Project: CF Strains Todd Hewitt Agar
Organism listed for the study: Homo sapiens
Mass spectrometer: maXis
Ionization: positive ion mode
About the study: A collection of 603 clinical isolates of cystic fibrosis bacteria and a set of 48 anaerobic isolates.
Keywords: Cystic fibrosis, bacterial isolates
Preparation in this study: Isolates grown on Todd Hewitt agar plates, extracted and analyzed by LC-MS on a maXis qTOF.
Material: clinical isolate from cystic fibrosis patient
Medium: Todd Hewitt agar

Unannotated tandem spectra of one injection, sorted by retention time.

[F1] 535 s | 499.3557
[
mz 81.0751 abund 21
mz 98.9355 abund 15
mz 105.0581 abund 12
mz 119.0860 abund 18
mz 128.0676 abund 12
mz 134.1009 abund 15
mz 161.1019 abund 13
mz 162.1293 abund 16
mz 165.1474 abund 14
mz 166.9457 abund 13
mz 181.1280 abund 11
mz 184.8868 abund 26
mz 185.0579 abund 12
mz 185.1498 abund 13
mz 202.0431 abund 14
mz 206.1297 abund 13
mz 225.1227 abund 11
mz 234.1171 abund 16
mz 237.1167 abund 11
mz 241.0110 abund 12
mz 243.1203 abund 15
mz 244.1474 abund 13
mz 252.8779 abund 13
mz 263.2401 abund 12
mz 266.1833 abund 15
mz 269.0321 abund 15
mz 281.1950 abund 12
mz 314.9677 abund 12
mz 335.2205 abund 69
mz 336.2145 abund 19
mz 344.1266 abund 13
mz 352.3250 abund 13
mz 414.2690 abund 11
mz 442.2898 abund 12
mz 495.2784 abund 15
mz 499.3583 abund 100
]

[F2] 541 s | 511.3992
[
mz 80.9642 abund 10
mz 82.9473 abund 12
mz 99.0819 abund 9
mz 108.0458 abund 10
mz 113.1338 abund 12
mz 132.1024 abund 13
mz 140.0697 abund 10
mz 148.0343 abund 10
mz 149.0640 abund 10
mz 152.1084 abund 9
mz 153.0906 abund 11
mz 162.0582 abund 10
mz 168.9811 abund 10
mz 183.0569 abund 10
mz 184.8877 abund 13
mz 197.0951 abund 9
mz 204.1729 abund 9
mz 205.1232 abund 9
mz 238.1097 abund 9
mz 239.2361 abund 9
mz 248.1334 abund 10
mz 257.2480 abund 13
mz 258.9041 abund 12
mz 265.1143 abund 10
mz 281.2086 abund 12
mz 283.2712 abund 25
mz 288.0806 abund 11
mz 296.9301 abund 12
mz 304.1814 abund 9
mz 385.1770 abund 9
mz 440.3600 abund 10
mz 466.2654 abund 9
mz 476.3077 abund 10
mz 491.5167 abund 9
mz 508.4384 abund 10
mz 511.3942 abund 100
]

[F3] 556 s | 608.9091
[
mz 55.9231 abund 47
mz 70.0408 abund 53
mz 87.0467 abund 49
mz 99.0819 abund 47
mz 107.9714 abund 45
mz 117.0900 abund 44
mz 160.9012 abund 49
mz 176.1411 abund 55
mz 177.1160 abund 50
mz 185.1336 abund 50
mz 191.0579 abund 43
mz 203.1237 abund 91
mz 204.1311 abund 50
mz 235.1251 abund 47
mz 247.9642 abund 37
mz 250.8809 abund 59
mz 261.1768 abund 38
mz 296.2044 abund 41
mz 319.2050 abund 39
mz 321.2540 abund 37
mz 324.8055 abund 40
mz 324.9488 abund 38
mz 355.2114 abund 44
mz 371.1599 abund 57
mz 381.3019 abund 78
mz 425.7374 abund 45
mz 476.3943 abund 50
mz 477.3059 abund 44
mz 535.2839 abund 38
mz 565.5258 abund 37
mz 565.5826 abund 38
mz 573.4863 abund 38
mz 605.5425 abund 40
mz 605.8454 abund 45
mz 607.3082 abund 49
mz 607.3907 abund 100
]

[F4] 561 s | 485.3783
[
mz 105.0661 abund 8
mz 162.0477 abund 11
mz 184.8872 abund 14
mz 185.8914 abund 11
mz 195.1181 abund 10
mz 239.0794 abund 7
mz 242.8472 abund 8
mz 242.9278 abund 9
mz 243.1323 abund 11
mz 286.8160 abund 8
mz 346.9862 abund 8
mz 352.8579 abund 10
mz 353.1978 abund 7
mz 371.1247 abund 7
mz 371.1668 abund 6
mz 374.6563 abund 6
mz 376.9995 abund 5
mz 378.2936 abund 10
mz 383.2161 abund 6
mz 426.4628 abund 7
mz 427.2637 abund 6
mz 430.9286 abund 8
mz 443.8582 abund 8
mz 453.2596 abund 12
mz 480.3934 abund 5
mz 482.3212 abund 10
mz 483.3521 abund 5
mz 485.3799 abund 100
]

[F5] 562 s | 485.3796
[
mz 111.0081 abund 10
mz 127.0392 abund 7
mz 147.9928 abund 8
mz 161.1380 abund 9
mz 181.0849 abund 6
mz 184.1312 abund 12
mz 188.9149 abund 11
mz 196.1414 abund 11
mz 240.2674 abund 8
mz 249.1610 abund 6
mz 255.0381 abund 13
mz 267.0497 abund 10
mz 295.0281 abund 9
mz 303.1103 abund 10
mz 304.8190 abund 9
mz 304.9821 abund 11
mz 314.2937 abund 12
mz 321.1288 abund 8
mz 321.7953 abund 3
mz 373.2264 abund 8
mz 401.2507 abund 12
mz 413.4919 abund 10
mz 413.8033 abund 7
mz 423.4632 abund 7
mz 448.2879 abund 8
mz 460.3680 abund 9
mz 461.3795 abund 10
mz 476.4585 abund 8
mz 482.1337 abund 9
mz 483.0682 abund 11
mz 483.3567 abund 6
mz 485.3813 abund 100
]

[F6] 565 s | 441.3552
[
mz 95.0900 abund 7
mz 107.0518 abund 13
mz 107.0848 abund 10
mz 129.8666 abund 7
mz 139.0324 abund 9
mz 152.1006 abund 5
mz 166.0834 abund 7
mz 174.0862 abund 8
mz 184.8883 abund 11
mz 262.8720 abund 5
mz 277.2151 abund 12
mz 284.8397 abund 9
mz 295.2294 abund 5
mz 310.8107 abund 8
mz 318.2424 abund 10
mz 369.8848 abund 12
mz 398.3488 abund 6
mz 399.2261 abund 11
mz 399.2579 abund 10
mz 400.2755 abund 6
mz 438.4385 abund 8
mz 438.4969 abund 9
mz 439.3047 abund 12
mz 439.3381 abund 7
mz 441.3528 abund 100
]

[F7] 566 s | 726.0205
[
mz 117.0911 abund 11
mz 118.0964 abund 5
mz 157.1107 abund 7
mz 175.1348 abund 8
mz 186.1285 abund 6
mz 188.1068 abund 6
mz 215.1443 abund 6
mz 244.1639 abund 6
mz 247.8291 abund 5
mz 273.1927 abund 5
mz 304.8223 abund 7
mz 326.0886 abund 6
mz 331.2361 abund 6
mz 345.1999 abund 7
mz 353.2052 abund 7
mz 465.1101 abund 5
mz 565.3023 abund 5
mz 581.5298 abund 5
mz 589.5100 abund 6
mz 602.7067 abund 5
mz 608.5479 abund 6
mz 660.9498 abund 5
mz 664.4594 abund 7
mz 666.0499 abund 5
mz 683.8362 abund 7
mz 685.1832 abund 6
mz 685.4342 abund 100
mz 685.7730 abund 5
mz 686.4364 abund 67
mz 686.5157 abund 6
mz 686.5632 abund 5
mz 687.4451 abund 15
mz 687.5425 abund 5
mz 689.1802 abund 5
mz 723.4443 abund 6
mz 724.4895 abund 5
]

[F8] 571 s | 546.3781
[
mz 75.0931 abund 16
mz 99.0857 abund 14
mz 135.1179 abund 13
mz 137.0562 abund 14
mz 139.0747 abund 14
mz 146.9596 abund 13
mz 165.0512 abund 28
mz 167.0700 abund 15
mz 168.0802 abund 16
mz 183.0658 abund 61
mz 185.0793 abund 28
mz 188.0280 abund 15
mz 205.0463 abund 18
mz 206.0553 abund 14
mz 222.1082 abund 16
mz 225.0733 abund 14
mz 227.0894 abund 13
mz 239.0858 abund 14
mz 260.0917 abund 13
mz 265.1462 abund 21
mz 318.0442 abund 16
mz 363.3990 abund 14
mz 376.1858 abund 14
mz 377.1989 abund 16
mz 391.2241 abund 14
mz 419.3010 abund 13
mz 429.3004 abund 13
mz 432.2372 abund 29
mz 434.2552 abund 37
mz 442.9711 abund 16
mz 489.3336 abund 23
mz 490.3240 abund 23
mz 531.3030 abund 13
mz 544.4279 abund 26
mz 544.4888 abund 13
mz 546.3763 abund 100
]

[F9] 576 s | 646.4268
[
mz 48.9177 abund 6
mz 91.0539 abund 6
mz 93.0691 abund 6
mz 130.1565 abund 6
mz 187.0827 abund 5
mz 198.8732 abund 7
mz 204.1416 abund 5
mz 207.1376 abund 9
mz 216.0902 abund 6
mz 219.1489 abund 5
mz 234.1469 abund 7
mz 241.1088 abund 9
mz 262.1393 abund 10
mz 264.1665 abund 5
mz 280.1515 abund 14
mz 280.1814 abund 5
mz 283.1240 abund 5
mz 308.2011 abund 5
mz 325.8080 abund 5
mz 330.1968 abund 6
mz 343.1303 abund 5
mz 362.1627 abund 8
mz 369.3070 abund 5
mz 376.2579 abund 6
mz 474.2879 abund 6
mz 475.2847 abund 6
mz 477.2474 abund 6
mz 534.2973 abund 14
mz 535.2989 abund 8
mz 537.2750 abund 5
mz 586.4062 abund 12
mz 587.4047 abund 7
mz 589.3665 abund 7
mz 590.3913 abund 7
mz 644.4310 abund 7
mz 646.4286 abund 100
]

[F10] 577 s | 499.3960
[
mz 121.0984 abund 10
mz 175.1103 abund 15
mz 179.1449 abund 12
mz 184.8854 abund 12
mz 184.9057 abund 14
mz 200.0973 abund 15
mz 200.8601 abund 11
mz 201.9180 abund 12
mz 223.0892 abund 8
mz 241.1026 abund 11
mz 241.1860 abund 10
mz 246.1072 abund 11
mz 252.0525 abund 16
mz 252.8959 abund 13
mz 271.1088 abund 12
mz 296.9050 abund 10
mz 319.0012 abund 8
mz 365.1509 abund 14
mz 374.1670 abund 14
mz 378.2967 abund 14
mz 397.2419 abund 12
mz 413.2565 abund 9
mz 414.3159 abund 11
mz 457.3477 abund 10
mz 497.0034 abund 19
mz 497.3407 abund 14
mz 497.4290 abund 7
mz 499.3975 abund 100
]

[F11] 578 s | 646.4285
[
mz 125.9347 abund 4
mz 130.1092 abund 5
mz 148.0726 abund 5
mz 175.0370 abund 4
mz 207.1380 abund 7
mz 207.1667 abund 4
mz 216.0985 abund 7
mz 216.1282 abund 5
mz 234.1493 abund 19
mz 241.1145 abund 7
mz 242.8551 abund 4
mz 262.1484 abund 6
mz 262.1764 abund 4
mz 268.0869 abund 4
mz 277.1986 abund 5
mz 280.1541 abund 15
mz 281.1569 abund 8
mz 344.1519 abund 5
mz 362.1644 abund 5
mz 375.2338 abund 4
mz 391.2099 abund 5
mz 392.2190 abund 5
mz 396.2054 abund 4
mz 422.1750 abund 6
mz 474.2852 abund 8
mz 534.3026 abund 18
mz 535.3066 abund 6
mz 559.4005 abund 5
mz 586.4037 abund 11
mz 586.7671 abund 5
mz 587.4222 abund 8
mz 605.2816 abund 4
mz 632.3948 abund 4
mz 643.4390 abund 5
mz 644.4213 abund 8
mz 646.4285 abund 100
]

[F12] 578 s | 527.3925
[
mz 103.0141 abund 8
mz 142.0610 abund 9
mz 145.1074 abund 6
mz 147.0463 abund 10
mz 163.1504 abund 13
mz 165.0501 abund 9
mz 176.1064 abund 10
mz 184.8899 abund 12
mz 190.9037 abund 8
mz 236.0614 abund 6
mz 256.1218 abund 8
mz 262.8399 abund 5
mz 269.0969 abund 7
mz 280.1788 abund 7
mz 282.2790 abund 7
mz 284.8063 abund 5
mz 295.7661 abund 7
mz 399.1072 abund 10
mz 414.3776 abund 7
mz 423.2954 abund 6
mz 454.9711 abund 7
mz 456.9153 abund 9
mz 457.3870 abund 6
mz 463.3927 abund 7
mz 469.3170 abund 7
mz 470.8255 abund 5
mz 471.3951 abund 9
mz 511.0807 abund 7
mz 515.7518 abund 7
mz 524.4107 abund 8
mz 524.5063 abund 5
mz 525.3010 abund 9
mz 525.3511 abund 7
mz 525.3702 abund 10
mz 525.4047 abund 8
mz 527.3928 abund 100
]

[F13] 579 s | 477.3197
[
mz 99.0403 abund 14
mz 127.0976 abund 12
mz 128.9555 abund 10
mz 150.0643 abund 15
mz 153.0555 abund 33
mz 163.1125 abund 10
mz 163.1455 abund 14
mz 164.1526 abund 13
mz 171.0676 abund 13
mz 193.0441 abund 10
mz 195.0990 abund 11
mz 206.1183 abund 15
mz 227.1465 abund 12
mz 243.2009 abund 20
mz 253.0675 abund 11
mz 254.0678 abund 10
mz 277.9442 abund 14
mz 278.1895 abund 10
mz 293.1739 abund 11
mz 306.1744 abund 14
mz 307.1004 abund 10
mz 311.2985 abund 31
mz 312.3113 abund 13
mz 353.6767 abund 12
mz 365.1933 abund 34
mz 366.2001 abund 16
mz 403.2447 abund 11
mz 417.3005 abund 11
mz 417.4797 abund 12
mz 421.2208 abund 10
mz 429.1855 abund 10
mz 431.3090 abund 10
mz 439.2847 abund 11
mz 460.3728 abund 10
mz 475.2854 abund 11
mz 477.3193 abund 100
]

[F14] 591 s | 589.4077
[
mz 81.0266 abund 9
mz 90.9756 abund 11
mz 107.0931 abund 13
mz 124.0745 abund 8
mz 150.8871 abund 9
mz 176.1065 abund 10
mz 184.8905 abund 11
mz 190.1260 abund 12
mz 199.1310 abund 100
mz 200.1331 abund 22
mz 201.1369 abund 7
mz 246.1890 abund 8
mz 251.1041 abund 9
mz 276.1572 abund 12
mz 278.1760 abund 10
mz 284.8232 abund 9
mz 285.8138 abund 9
mz 286.1437 abund 9
mz 310.3135 abund 10
mz 320.8653 abund 19
mz 348.2021 abund 8
mz 365.0607 abund 8
mz 393.8350 abund 12
mz 413.2644 abund 23
mz 434.2946 abund 7
mz 437.2617 abund 11
mz 471.3219 abund 9
mz 480.3328 abund 8
mz 497.2797 abund 8
mz 529.3390 abund 10
mz 545.3472 abund 10
mz 552.3423 abund 9
mz 565.3857 abund 12
mz 570.0107 abund 9
mz 586.6374 abund 8
mz 587.5411 abund 19
]

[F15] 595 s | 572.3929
[
mz 107.0499 abund 20
mz 173.1565 abund 15
mz 174.1283 abund 19
mz 176.0670 abund 16
mz 177.0885 abund 31
mz 177.1131 abund 27
mz 186.8876 abund 20
mz 193.1248 abund 40
mz 197.0948 abund 14
mz 202.1251 abund 22
mz 207.0668 abund 19
mz 211.0938 abund 15
mz 221.1147 abund 17
mz 237.1042 abund 20
mz 247.1066 abund 35
mz 248.0873 abund 33
mz 248.1073 abund 16
mz 248.1313 abund 24
mz 266.1353 abund 55
mz 283.1159 abund 18
mz 295.1137 abund 15
mz 304.2225 abund 15
mz 309.2115 abund 17
mz 317.1833 abund 16
mz 331.2337 abund 61
mz 360.2214 abund 17
mz 400.2470 abund 28
mz 407.1701 abund 19
mz 431.3541 abund 21
mz 460.2734 abund 16
mz 461.3006 abund 52
mz 462.3130 abund 31
mz 500.7791 abund 15
mz 516.6962 abund 16
mz 521.9921 abund 16
mz 572.3962 abund 100
]

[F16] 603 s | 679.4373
[
mz 115.0786 abund 12
mz 161.0170 abund 13
mz 176.1330 abund 14
mz 186.1219 abund 15
mz 198.1064 abund 16
mz 205.1347 abund 19
mz 216.1669 abund 12
mz 223.1523 abund 14
mz 237.0798 abund 21
mz 239.0902 abund 62
mz 267.8171 abund 14
mz 281.1015 abund 16
mz 291.2131 abund 13
mz 307.1142 abund 14
mz 309.1661 abund 14
mz 312.0460 abund 13
mz 355.1773 abund 17
mz 371.1098 abund 13
mz 382.2870 abund 13
mz 391.2790 abund 15
mz 423.2850 abund 21
mz 465.3233 abund 14
mz 465.3552 abund 28
mz 466.3420 abund 22
mz 495.2649 abund 24
mz 505.3092 abund 14
mz 561.3587 abund 13
mz 577.4471 abund 13
mz 607.3906 abund 13
mz 608.3772 abund 15
mz 619.4281 abund 17
mz 620.4205 abund 17
mz 676.4578 abund 14
mz 677.4210 abund 68
mz 677.5253 abund 14
mz 679.4417 abund 100
]

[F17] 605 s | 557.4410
[
mz 83.0851 abund 3
mz 87.0488 abund 5
mz 107.9654 abund 4
mz 158.9657 abund 4
mz 162.0560 abund 4
mz 163.1510 abund 4
mz 184.8878 abund 4
mz 190.8990 abund 3
mz 218.0539 abund 3
mz 221.0026 abund 3
mz 221.0880 abund 4
mz 225.8785 abund 3
mz 261.0585 abund 4
mz 281.8227 abund 4
mz 284.8209 abund 7
mz 297.2049 abund 3
mz 299.0653 abund 4
mz 395.1512 abund 3
mz 402.2683 abund 4
mz 413.0369 abund 4
mz 446.7126 abund 3
mz 451.9842 abund 3
mz 454.0067 abund 4
mz 457.7716 abund 4
mz 479.3503 abund 3
mz 481.3196 abund 3
mz 483.8044 abund 3
mz 502.3256 abund 4
mz 513.3492 abund 6
mz 514.3777 abund 3
mz 515.3284 abund 4
mz 525.5970 abund 3
mz 549.2697 abund 3
mz 550.1179 abund 3
mz 555.4257 abund 3
mz 557.4413 abund 100
]

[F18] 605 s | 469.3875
[
mz 105.0706 abund 5
mz 111.0483 abund 6
mz 140.9617 abund 5
mz 162.0534 abund 6
mz 172.1149 abund 4
mz 177.1322 abund 7
mz 183.0625 abund 5
mz 184.8907 abund 7
mz 186.8909 abund 5
mz 204.0633 abund 7
mz 204.1457 abund 6
mz 211.1407 abund 6
mz 224.0656 abund 6
mz 242.8513 abund 6
mz 254.1572 abund 4
mz 276.8457 abund 5
mz 284.8175 abund 5
mz 299.0653 abund 4
mz 299.2510 abund 5
mz 317.8539 abund 5
mz 318.2084 abund 4
mz 365.2405 abund 6
mz 378.7438 abund 5
mz 385.1815 abund 7
mz 392.4331 abund 5
mz 410.2096 abund 5
mz 422.1649 abund 4
mz 422.9863 abund 4
mz 427.2614 abund 4
mz 431.4670 abund 4
mz 445.3145 abund 5
mz 446.7504 abund 6
mz 467.3098 abund 6
mz 467.3442 abund 7
mz 467.4431 abund 7
mz 469.3858 abund 100
]

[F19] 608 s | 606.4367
[
mz 105.0723 abund 5
mz 113.1316 abund 5
mz 115.0745 abund 5
mz 150.0898 abund 5
mz 174.8532 abund 5
mz 175.1155 abund 6
mz 193.0606 abund 5
mz 207.1527 abund 6
mz 215.1540 abund 5
mz 216.0735 abund 6
mz 216.1358 abund 8
mz 221.1406 abund 5
mz 228.1542 abund 5
mz 234.8080 abund 5
mz 235.1330 abund 9
mz 258.1433 abund 6
mz 276.1562 abund 24
mz 277.1655 abund 11
mz 280.1571 abund 9
mz 281.1649 abund 9
mz 304.1544 abund 18
mz 305.1554 abund 11
mz 322.1660 abund 100
mz 323.1681 abund 23
mz 325.1852 abund 5
mz 388.2808 abund 8
mz 393.2674 abund 5
mz 434.2892 abund 19
mz 435.2875 abund 18
mz 546.4143 abund 8
mz 547.4991 abund 5
mz 603.4050 abund 8
mz 603.4719 abund 8
mz 604.4173 abund 9
mz 604.5266 abund 7
mz 606.4315 abund 15
]

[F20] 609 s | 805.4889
[
mz 83.0469 abund 14
mz 157.1085 abund 13
mz 191.8307 abund 11
mz 205.1205 abund 13
mz 214.1142 abund 11
mz 219.1732 abund 19
mz 220.1868 abund 11
mz 249.1142 abund 15
mz 256.8957 abund 11
mz 259.8066 abund 15
mz 283.1116 abund 12
mz 309.1312 abund 14
mz 365.2130 abund 11
mz 374.1299 abund 12
mz 414.0262 abund 17
mz 415.1782 abund 100
mz 415.2284 abund 14
mz 416.1763 abund 23
mz 471.2387 abund 75
mz 524.3522 abund 12
mz 527.3013 abund 48
mz 528.3091 abund 16
mz 529.3007 abund 10
mz 563.2333 abund 10
mz 573.3288 abund 10
mz 581.2346 abund 14
mz 583.3539 abund 18
mz 619.2864 abund 18
mz 620.2850 abund 15
mz 645.4247 abund 11
mz 675.3740 abund 12
mz 697.5829 abund 13
mz 731.4668 abund 14
mz 732.4324 abund 12
mz 790.4948 abund 12
mz 802.5291 abund 14
]

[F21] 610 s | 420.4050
[
mz 89.8604 abund 40
mz 95.0844 abund 98
mz 123.0471 abund 65
mz 139.0397 abund 68
mz 149.0273 abund 65
mz 151.0925 abund 47
mz 163.1557 abund 90
mz 175.0241 abund 77
mz 177.1609 abund 77
mz 178.9674 abund 82
mz 236.1137 abund 77
mz 242.2841 abund 71
mz 243.1730 abund 97
mz 284.1295 abund 71
mz 292.7520 abund 90
mz 321.1390 abund 69
mz 343.7690 abund 89
mz 347.1201 abund 82
mz 361.2943 abund 71
mz 369.3925 abund 71
mz 377.2009 abund 94
mz 391.2910 abund 45
mz 402.2992 abund 53
mz 402.9933 abund 53
mz 418.2478 abund 58
mz 418.3535 abund 100
mz 418.3820 abund 85
mz 418.4592 abund 40
]

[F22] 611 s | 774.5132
[
mz 132.1056 abund 7
mz 133.0693 abund 5
mz 175.1346 abund 6
mz 186.1235 abund 7
mz 191.1788 abund 6
mz 195.0044 abund 6
mz 202.1647 abund 6
mz 217.1063 abund 5
mz 243.1668 abund 5
mz 254.1091 abund 7
mz 270.1517 abund 8
mz 288.1595 abund 17
mz 295.1140 abund 9
mz 296.1462 abund 8
mz 314.1321 abund 6
mz 316.2143 abund 6
mz 332.1604 abund 7
mz 334.1703 abund 11
mz 338.1455 abund 7
mz 351.1801 abund 9
mz 352.1883 abund 6
mz 517.2856 abund 5
mz 524.3660 abund 5
mz 579.4667 abund 7
mz 602.3761 abund 10
mz 603.4109 abund 6
mz 625.9037 abund 6
mz 659.4240 abund 6
mz 662.3881 abund 7
mz 696.5190 abund 6
mz 713.8643 abund 5
mz 714.4962 abund 15
mz 715.4845 abund 7
mz 771.5092 abund 11
mz 772.4992 abund 17
mz 774.5154 abund 100
]

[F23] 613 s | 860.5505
[
mz 87.0468 abund 12
mz 133.1039 abund 10
mz 198.0925 abund 14
mz 223.8360 abund 16
mz 226.9488 abund 10
mz 237.1656 abund 11
mz 242.8662 abund 11
mz 255.1781 abund 12
mz 267.1280 abund 17
mz 272.1222 abund 10
mz 282.8174 abund 11
mz 285.1121 abund 11
mz 294.2574 abund 14
mz 300.8342 abund 10
mz 303.9904 abund 10
mz 332.1842 abund 11
mz 342.7745 abund 12
mz 378.1783 abund 11
mz 387.2198 abund 10
mz 390.2142 abund 10
mz 471.2274 abund 11
mz 478.9531 abund 11
mz 574.1766 abund 11
mz 580.1750 abund 11
mz 666.4308 abund 13
mz 675.3646 abund 10
mz 688.4695 abund 11
mz 691.4431 abund 10
mz 709.6637 abund 11
mz 774.4987 abund 10
mz 803.5095 abund 11
mz 804.6030 abund 10
mz 856.6089 abund 11
mz 858.1928 abund 10
mz 858.5479 abund 17
mz 860.5477 abund 100
]

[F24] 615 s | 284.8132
[
mz 103.0523 abund 7
mz 110.0632 abund 9
mz 117.9581 abund 10
mz 118.0617 abund 8
mz 129.0725 abund 10
mz 130.0634 abund 9
mz 132.0880 abund 8
mz 133.0597 abund 10
mz 133.9785 abund 7
mz 140.0561 abund 5
mz 146.0630 abund 35
mz 147.0685 abund 20
mz 158.0613 abund 10
mz 159.0683 abund 9
mz 161.0494 abund 8
mz 174.0563 abund 8
mz 175.0600 abund 25
mz 176.0679 abund 8
mz 185.2141 abund 9
mz 186.0550 abund 100
mz 187.0570 abund 17
mz 188.0706 abund 19
mz 198.0555 abund 5
mz 200.0637 abund 9
mz 200.1003 abund 9
mz 201.0829 abund 11
mz 202.0905 abund 10
mz 214.1252 abund 12
mz 221.8618 abund 12
mz 226.1611 abund 10
mz 240.1376 abund 6
mz 240.2731 abund 10
mz 242.2802 abund 12
]

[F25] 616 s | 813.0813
[
mz 115.1118 abund 40
mz 117.0530 abund 39
mz 117.0912 abund 100
mz 118.0855 abund 36
mz 136.0759 abund 38
mz 157.1101 abund 49
mz 175.1330 abund 56
mz 176.1351 abund 49
mz 177.1153 abund 38
mz 186.1239 abund 41
mz 190.9034 abund 41
mz 196.9492 abund 37
mz 207.1320 abund 39
mz 215.1446 abund 43
mz 215.1737 abund 61
mz 216.9298 abund 38
mz 233.1745 abund 44
mz 244.1683 abund 39
mz 273.1881 abund 48
mz 303.2032 abund 42
mz 331.2273 abund 64
mz 348.7654 abund 47
mz 352.1818 abund 38
mz 360.2596 abund 38
mz 371.2313 abund 42
mz 375.7840 abund 51
mz 448.2954 abund 43
mz 466.3837 abund 39
mz 472.9018 abund 37
mz 475.3691 abund 40
mz 613.3821 abund 41
mz 671.9156 abund 36
mz 706.5351 abund 43
mz 799.5391 abund 41
mz 806.4002 abund 36
mz 813.0777 abund 36
]

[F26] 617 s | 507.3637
[
mz 89.0066 abund 10
mz 97.0989 abund 11
mz 118.9771 abund 15
mz 154.0952 abund 14
mz 162.0575 abund 10
mz 165.0881 abund 13
mz 166.0858 abund 15
mz 184.8869 abund 11
mz 184.9085 abund 11
mz 185.8938 abund 11
mz 193.0462 abund 12
mz 199.1284 abund 13
mz 205.0402 abund 14
mz 239.1220 abund 10
mz 254.2062 abund 16
mz 269.9612 abund 10
mz 273.8127 abund 10
mz 280.0817 abund 13
mz 281.1026 abund 10
mz 282.2785 abund 12
mz 283.1604 abund 12
mz 284.8158 abund 13
mz 295.1436 abund 13
mz 393.2187 abund 11
mz 394.2379 abund 17
mz 395.2381 abund 39
mz 396.2719 abund 11
mz 399.3010 abund 12
mz 427.3163 abund 11
mz 441.3147 abund 15
mz 467.3329 abund 11
mz 487.7448 abund 13
mz 488.3860 abund 12
mz 505.2854 abund 21
mz 505.3414 abund 21
mz 507.3622 abund 100
]

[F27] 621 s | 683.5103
[
mz 62.9466 abund 31
mz 91.9967 abund 30
mz 116.0704 abund 34
mz 137.0985 abund 32
mz 151.9047 abund 29
mz 157.1234 abund 56
mz 162.0453 abund 35
mz 182.0869 abund 32
mz 212.1465 abund 35
mz 224.9079 abund 35
mz 226.9697 abund 30
mz 235.9120 abund 33
mz 244.1289 abund 42
mz 251.0916 abund 51
mz 255.1558 abund 34
mz 263.1335 abund 29
mz 266.8355 abund 32
mz 272.1286 abund 28
mz 280.1458 abund 28
mz 306.1315 abund 44
mz 308.1489 abund 100
mz 309.1575 abund 55
mz 335.2138 abund 46
mz 364.2220 abund 37
mz 400.2361 abund 34
mz 408.7682 abund 31
mz 433.2473 abund 29
mz 452.2824 abund 29
mz 507.3714 abund 30
mz 519.3617 abund 64
mz 520.3663 abund 73
mz 608.3968 abund 54
mz 617.1215 abund 32
mz 628.4438 abund 38
mz 645.3644 abund 79
mz 646.3817 abund 31
]

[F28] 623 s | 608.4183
[
mz 85.9005 abund 14
mz 87.0485 abund 12
mz 117.0403 abund 11
mz 133.0645 abund 12
mz 137.0961 abund 12
mz 151.1460 abund 12
mz 163.0659 abund 12
mz 180.0938 abund 12
mz 181.0875 abund 13
mz 200.0950 abund 11
mz 207.0706 abund 13
mz 225.0829 abund 24
mz 226.0793 abund 22
mz 227.0952 abund 25
mz 281.1353 abund 15
mz 281.2879 abund 16
mz 282.2781 abund 27
mz 299.2997 abund 19
mz 309.3720 abund 13
mz 310.3075 abund 19
mz 311.3192 abund 11
mz 319.2612 abund 11
mz 320.2351 abund 11
mz 327.3396 abund 21
mz 355.0734 abund 12
mz 377.1964 abund 12
mz 421.2120 abund 11
mz 495.2971 abund 29
mz 544.2426 abund 12
mz 545.3777 abund 21
mz 547.3892 abund 14
mz 548.3919 abund 12
mz 565.4490 abund 13
mz 605.3983 abund 20
mz 606.4085 abund 36
mz 608.4197 abund 100
]

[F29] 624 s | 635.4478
[
mz 116.0661 abund 11
mz 128.8290 abund 17
mz 137.0799 abund 12
mz 157.0840 abund 13
mz 167.9282 abund 11
mz 173.0859 abund 11
mz 184.8847 abund 13
mz 190.9043 abund 12
mz 200.1176 abund 12
mz 203.1224 abund 15
mz 297.0638 abund 11
mz 297.3376 abund 11
mz 307.2292 abund 13
mz 358.9336 abund 12
mz 363.1699 abund 14
mz 373.9644 abund 12
mz 409.1848 abund 15
mz 412.6962 abund 13
mz 419.2302 abund 12
mz 426.9844 abund 13
mz 466.9603 abund 11
mz 475.2923 abund 14
mz 503.2823 abund 13
mz 506.3240 abund 13
mz 521.3104 abund 30
mz 522.3137 abund 33
mz 522.3828 abund 14
mz 523.3190 abund 40
mz 524.3547 abund 15
mz 533.3303 abund 13
mz 538.2447 abund 11
mz 558.9167 abund 11
mz 580.9937 abund 12
mz 632.4470 abund 12
mz 633.4331 abund 91
mz 635.4449 abund 100
]

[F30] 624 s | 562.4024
[
mz 133.0875 abund 15
mz 145.9036 abund 17
mz 147.1187 abund 15
mz 176.0617 abund 25
mz 189.9465 abund 16
mz 232.9140 abund 14
mz 251.0506 abund 23
mz 268.1718 abund 16
mz 281.2963 abund 21
mz 282.2776 abund 34
mz 286.8129 abund 16
mz 299.3086 abund 29
mz 301.6966 abund 14
mz 307.1102 abund 43
mz 308.1154 abund 33
mz 308.3172 abund 16
mz 309.3243 abund 36
mz 310.3105 abund 100
mz 327.3358 abund 24
mz 343.2160 abund 17
mz 348.2504 abund 15
mz 363.1726 abund 50
mz 364.1737 abund 36
mz 365.1759 abund 14
mz 419.2369 abund 49
mz 420.2404 abund 29
mz 428.4072 abund 16
mz 448.2629 abund 14
mz 475.2935 abund 14
mz 513.3847 abund 19
mz 516.3528 abund 16
mz 559.3885 abund 20
mz 559.5206 abund 33
mz 559.5891 abund 14
mz 560.4641 abund 20
mz 560.5181 abund 44
]

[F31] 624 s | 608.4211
[
mz 135.1179 abund 21
mz 151.0752 abund 25
mz 163.1505 abund 21
mz 176.0670 abund 24
mz 184.0504 abund 26
mz 193.0440 abund 22
mz 202.1504 abund 26
mz 207.0639 abund 28
mz 223.0621 abund 22
mz 248.1769 abund 24
mz 255.1652 abund 23
mz 279.1551 abund 26
mz 282.2889 abund 24
mz 282.3010 abund 37
mz 297.2039 abund 23
mz 299.3013 abund 59
mz 300.9961 abund 22
mz 309.3304 abund 44
mz 310.3083 abund 31
mz 327.3358 abund 25
mz 349.1599 abund 22
mz 353.1309 abund 26
mz 433.2513 abund 30
mz 438.2434 abund 22
mz 441.1029 abund 22
mz 469.3690 abund 22
mz 493.2899 abund 22
mz 495.2935 abund 48
mz 496.3023 abund 43
mz 496.7169 abund 21
mz 545.1385 abund 23
mz 582.6768 abund 26
mz 605.4008 abund 47
mz 606.4031 abund 67
mz 606.4575 abund 28
mz 608.4207 abund 100
]

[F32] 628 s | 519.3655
[
mz 90.9754 abund 10
mz 95.0492 abund 11
mz 133.0987 abund 11
mz 143.0860 abund 10
mz 151.1116 abund 10
mz 175.0273 abund 11
mz 176.0666 abund 11
mz 184.8833 abund 16
mz 235.1671 abund 11
mz 237.1405 abund 10
mz 251.0431 abund 10
mz 253.1902 abund 11
mz 261.2370 abund 12
mz 276.9898 abund 13
mz 277.0990 abund 9
mz 307.1101 abund 11
mz 307.3784 abund 9
mz 307.9537 abund 9
mz 338.3383 abund 9
mz 348.9847 abund 9
mz 351.1606 abund 10
mz 363.1635 abund 12
mz 364.1757 abund 10
mz 367.2169 abund 10
mz 407.2406 abund 23
mz 408.2393 abund 9
mz 445.2745 abund 10
mz 455.3311 abund 9
mz 478.3604 abund 9
mz 508.2752 abund 11
mz 516.3414 abund 16
mz 517.2195 abund 9
mz 517.3425 abund 39
mz 517.3785 abund 29
mz 517.4385 abund 9
mz 519.3655 abund 100
]

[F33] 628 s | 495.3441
[
mz 139.1073 abund 18
mz 162.0501 abund 14
mz 175.0309 abund 15
mz 180.9616 abund 12
mz 181.0472 abund 23
mz 190.8980 abund 16
mz 191.0299 abund 19
mz 201.7883 abund 16
mz 210.0492 abund 15
mz 234.0313 abund 18
mz 253.0575 abund 15
mz 291.9797 abund 16
mz 300.2166 abund 17
mz 323.9398 abund 15
mz 341.8320 abund 18
mz 346.7822 abund 16
mz 351.1717 abund 12
mz 353.3394 abund 13
mz 355.0754 abund 16
mz 362.2624 abund 14
mz 383.2093 abund 19
mz 407.7993 abund 13
mz 410.3726 abund 14
mz 426.8114 abund 14
mz 453.3142 abund 16
mz 453.4623 abund 15
mz 455.3141 abund 16
mz 457.3185 abund 13
mz 472.7897 abund 23
mz 478.8257 abund 16
mz 492.4497 abund 12
mz 493.2244 abund 28
mz 493.3987 abund 14
mz 493.4561 abund 17
mz 493.5356 abund 17
mz 495.3457 abund 100
]

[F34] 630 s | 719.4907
[
mz 117.0909 abund 22
mz 157.1227 abund 17
mz 161.0221 abund 17
mz 162.9932 abund 14
mz 177.1158 abund 14
mz 181.0771 abund 13
mz 199.1347 abund 16
mz 200.1205 abund 15
mz 206.1368 abund 14
mz 233.1659 abund 16
mz 264.1827 abund 16
mz 273.2020 abund 13
mz 281.2682 abund 18
mz 307.1317 abund 14
mz 386.8912 abund 14
mz 386.9890 abund 13
mz 403.1568 abund 13
mz 420.8454 abund 13
mz 423.2509 abund 16
mz 423.7704 abund 13
mz 436.2857 abund 16
mz 446.8416 abund 13
mz 515.3055 abund 13
mz 554.9106 abund 13
mz 564.8779 abund 13
mz 575.5068 abund 44
mz 576.5103 abund 29
mz 576.9720 abund 13
mz 577.5172 abund 100
mz 578.5150 abund 49
mz 587.5481 abund 14
mz 588.7292 abund 14
mz 635.1831 abund 13
mz 643.9306 abund 14
mz 655.3918 abund 16
mz 717.5156 abund 14
]

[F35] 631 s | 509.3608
[
mz 84.9104 abund 8
mz 90.9794 abund 11
mz 97.1051 abund 10
mz 115.0916 abund 8
mz 125.0485 abund 7
mz 135.0002 abund 7
mz 162.0537 abund 8
mz 175.0406 abund 7
mz 176.0645 abund 8
mz 184.8951 abund 10
mz 193.0054 abund 7
mz 198.9664 abund 10
mz 200.8242 abund 9
mz 202.9709 abund 7
mz 252.8841 abund 8
mz 257.1156 abund 7
mz 263.2045 abund 7
mz 296.9985 abund 7
mz 297.2384 abund 8
mz 318.7893 abund 8
mz 325.8163 abund 8
mz 343.8426 abund 8
mz 371.1558 abund 7
mz 372.1638 abund 10
mz 375.2881 abund 7
mz 379.8036 abund 8
mz 381.8000 abund 7
mz 385.8206 abund 7
mz 397.2364 abund 20
mz 398.2780 abund 8
mz 469.3189 abund 10
mz 472.3500 abund 7
mz 476.8149 abund 7
mz 507.3332 abund 15
mz 507.3685 abund 9
mz 509.3575 abund 100
]

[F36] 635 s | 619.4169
[
mz 107.9670 abund 13
mz 199.1287 abund 12
mz 210.0810 abund 15
mz 241.0784 abund 16
mz 245.1232 abund 16
mz 250.1503 abund 13
mz 272.8994 abund 14
mz 308.0760 abund 14
mz 324.1745 abund 16
mz 329.9482 abund 15
mz 352.7981 abund 12
mz 362.2664 abund 17
mz 376.2509 abund 13
mz 385.2305 abund 12
mz 429.3494 abund 13
mz 433.2426 abund 12
mz 477.0051 abund 13
mz 482.2818 abund 14
mz 491.3214 abund 16
mz 510.3033 abund 16
mz 527.8668 abund 12
mz 537.3681 abund 14
mz 547.3168 abund 15
mz 559.5197 abund 28
mz 559.7388 abund 14
mz 561.4097 abund 13
mz 565.3780 abund 18
mz 574.3604 abund 13
mz 594.3901 abund 20
mz 594.4677 abund 12
mz 616.4590 abund 13
mz 616.5721 abund 23
mz 617.4054 abund 24
mz 617.4514 abund 29
mz 617.5175 abund 15
mz 619.4257 abund 100
]

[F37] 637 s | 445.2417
[
mz 87.0411 abund 17
mz 107.9650 abund 10
mz 135.9510 abund 18
mz 149.0199 abund 13
mz 162.0655 abund 24
mz 175.0318 abund 16
mz 176.0669 abund 17
mz 181.1170 abund 13
mz 183.9937 abund 14
mz 191.0667 abund 18
mz 193.0466 abund 23
mz 193.1958 abund 12
mz 208.9158 abund 18
mz 218.0737 abund 11
mz 219.1141 abund 12
mz 221.0428 abund 9
mz 228.1390 abund 9
mz 254.0422 abund 12
mz 275.8797 abund 10
mz 276.1439 abund 10
mz 299.1433 abund 13
mz 300.1481 abund 19
mz 358.1806 abund 12
mz 361.1778 abund 14
mz 389.3228 abund 8
mz 394.3637 abund 17
mz 399.2301 abund 16
mz 401.2308 abund 13
mz 407.3704 abund 11
mz 442.3519 abund 11
mz 443.2639 abund 13
mz 443.3275 abund 32
mz 443.3451 abund 12
mz 443.3586 abund 6
mz 443.4522 abund 9
mz 445.2387 abund 100
]

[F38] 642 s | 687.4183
[
mz 87.0489 abund 6
mz 120.0908 abund 6
mz 133.0850 abund 6
mz 135.0377 abund 6
mz 191.0393 abund 5
mz 206.8961 abund 5
mz 216.9196 abund 5
mz 242.2943 abund 6
mz 262.1440 abund 6
mz 269.1113 abund 7
mz 309.9579 abund 5
mz 321.0022 abund 6
mz 339.1711 abund 6
mz 345.7302 abund 6
mz 351.2336 abund 7
mz 388.2469 abund 6
mz 419.3274 abund 6
mz 452.2511 abund 6
mz 452.3018 abund 7
mz 459.3259 abund 6
mz 472.3044 abund 6
mz 497.2864 abund 7
mz 520.3243 abund 7
mz 524.9189 abund 6
mz 531.3563 abund 5
mz 549.3682 abund 6
mz 551.4763 abund 6
mz 557.4164 abund 5
mz 623.3870 abund 5
mz 645.3819 abund 7
mz 658.1711 abund 5
mz 661.9556 abund 7
mz 684.5113 abund 6
mz 685.3821 abund 6
mz 685.4417 abund 18
mz 687.4172 abund 100
]

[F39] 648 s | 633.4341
[
mz 82.9437 abund 14
mz 117.0986 abund 14
mz 134.0181 abund 10
mz 154.0810 abund 9
mz 158.9629 abund 10
mz 162.0527 abund 12
mz 175.0321 abund 11
mz 186.9096 abund 12
mz 190.1029 abund 10
mz 217.1123 abund 10
mz 218.9321 abund 11
mz 222.9715 abund 14
mz 226.9470 abund 12
mz 235.9122 abund 10
mz 265.1920 abund 11
mz 284.8170 abund 15
mz 293.1877 abund 11
mz 296.8412 abund 10
mz 336.9331 abund 10
mz 366.2778 abund 13
mz 393.9777 abund 10
mz 409.1874 abund 11
mz 422.7934 abund 13
mz 430.8265 abund 10
mz 433.0782 abund 9
mz 441.0576 abund 11
mz 517.5920 abund 10
mz 521.3066 abund 57
mz 522.3028 abund 30
mz 523.3107 abund 12
mz 535.3760 abund 13
mz 577.3754 abund 12
mz 611.4856 abund 10
mz 631.4039 abund 19
mz 631.5809 abund 11
mz 633.4339 abund 100
]

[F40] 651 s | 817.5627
[
mz 162.0504 abund 19
mz 175.0319 abund 17
mz 175.1398 abund 24
mz 177.0708 abund 22
mz 205.0636 abund 15
mz 208.8988 abund 19
mz 216.9275 abund 18
mz 226.9532 abund 16
mz 229.8870 abund 20
mz 233.1477 abund 18
mz 236.0097 abund 24
mz 237.1196 abund 16
mz 247.1195 abund 17
mz 268.8265 abund 19
mz 282.0999 abund 17
mz 283.1230 abund 35
mz 293.1700 abund 34
mz 323.1082 abund 17
mz 377.0617 abund 16
mz 408.8326 abund 17
mz 464.3608 abund 16
mz 468.2071 abund 17
mz 489.0335 abund 16
mz 580.4190 abund 19
mz 603.5131 abund 18
mz 620.9844 abund 17
mz 735.0087 abund 17
mz 760.4751 abund 15
mz 809.3406 abund 16
mz 814.2059 abund 24
mz 814.5366 abund 88
mz 814.7028 abund 19
mz 815.0391 abund 55
mz 815.5388 abund 57
mz 816.0209 abund 20
mz 817.5701 abund 100
]
